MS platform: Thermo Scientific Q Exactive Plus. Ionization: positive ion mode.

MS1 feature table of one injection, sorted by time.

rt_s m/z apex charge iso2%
43 205.1545 2.4e6 - -
43 195.0867 1.4e6 - -
43 123.5941 1.3e6 - -
43 157.0738 1.2e6 - -
43 182.0922 8.9e5 - -
43 210.6023 4.8e5 - -
44 185.0685 3.5e6 - -
44 178.0585 3.4e6 - -
44 194.0324 2.6e6 - -
44 331.1470 1.1e6 - -
45 151.9499 3.0e6 - -
45 191.5894 3.0e6 - -
45 259.0692 2.8e6 - -
45 198.1233 1.6e6 - -
45 202.1910 1.2e6 - -
45 206.5947 1.1e6 - -
45 290.2069 1.0e6 - -
45 156.5867 9.6e5 - -
46 336.1395 4.7e6 - -
46 150.0759 3.8e6 - -
46 122.5862 3.1e6 - -
46 466.2133 2.8e6 - -
46 211.0565 2.7e6 - -
46 347.1210 2.2e6 - -
46 99.5836 1.7e6 - -
46 252.1338 1.4e6 - -
46 190.0819 9.6e5 - -
46 167.0734 3.3e6 - -
46 194.1020 2.0e6 - -
46 268.1647 1.4e6 - -
46 221.0766 1.3e6 - -
46 273.1197 9.0e5 - -
47 170.0922 4.2e6 - -
47 218.6235 4.2e6 - -
47 206.1021 4.1e6 - -
47 262.1031 3.9e6 - -
47 289.1501 3.8e6 - -
47 221.0245 3.5e6 - -
47 225.1231 3.2e6 - -
47 304.1499 3.2e6 - -
47 143.0813 2.5e6 - -
47 149.0575 2.3e6 - -
47 585.1417 2.2e6 - -
47 309.1289 2.1e6 - -
47 259.1397 2.0e6 - -
47 301.1501 1.9e6 - -
47 207.0973 1.9e6 - -
47 288.0742 1.9e6 - -
47 258.1088 1.7e6 - -
47 234.1081 1.5e6 - -
47 406.2174 1.5e6 - -
47 270.0638 1.4e6 - -
47 543.1310 1.4e6 - -
47 238.0918 1.3e6 - -
47 136.5895 1.1e6 - -
47 299.0726 1.1e6 - -
47 717.1834 1.1e6 - -
47 527.1574 1.1e6 - -
47 403.1816 7.5e5 - -
47 308.1336 7.4e5 - -
47 113.5866 7.3e5 - -
47 273.1440 6.6e5 - -
47 409.0369 6.0e5 - -
48 200.6129 4.6e6 - -
48 453.0996 4.0e6 - -
48 180.0864 3.9e6 - -
48 145.0493 3.8e6 - -
48 305.0838 3.4e6 - -
48 221.1129 3.4e6 - -
48 88.0756 3.1e6 - -
48 208.1177 2.7e6 - -
48 282.1181 2.4e6 - -
48 158.0809 2.4e6 - -
48 164.0916 2.4e6 - -
48 437.1256 2.4e6 - -
48 234.0969 2.0e6 - -
48 694.2379 2.0e6 - -
48 248.1128 1.9e6 - -
48 220.0813 1.8e6 - -
48 462.1808 1.6e6 - -
48 320.1447 1.6e6 - -
48 584.1577 1.3e6 - -
48 190.5997 1.2e6 - -
48 143.0188 1.2e6 - -
48 314.1079 1.1e6 - -
48 476.1604 1.0e6 - -
48 291.1183 1.0e6 - -
48 112.9997 8.7e5 - -
48 305.1339 4.6e6 - -
48 280.1023 4.3e6 - -
48 192.0863 4.1e6 - -
48 432.1704 3.9e6 - -
48 351.0683 3.9e6 - -
48 218.1133 3.2e6 - -
48 367.1338 2.2e6 - -
48 212.0761 2.2e6 - -
48 335.0941 1.9e6 - -
48 185.0386 1.9e6 - -
48 460.1651 1.8e6 - -
48 360.1494 1.6e6 - -
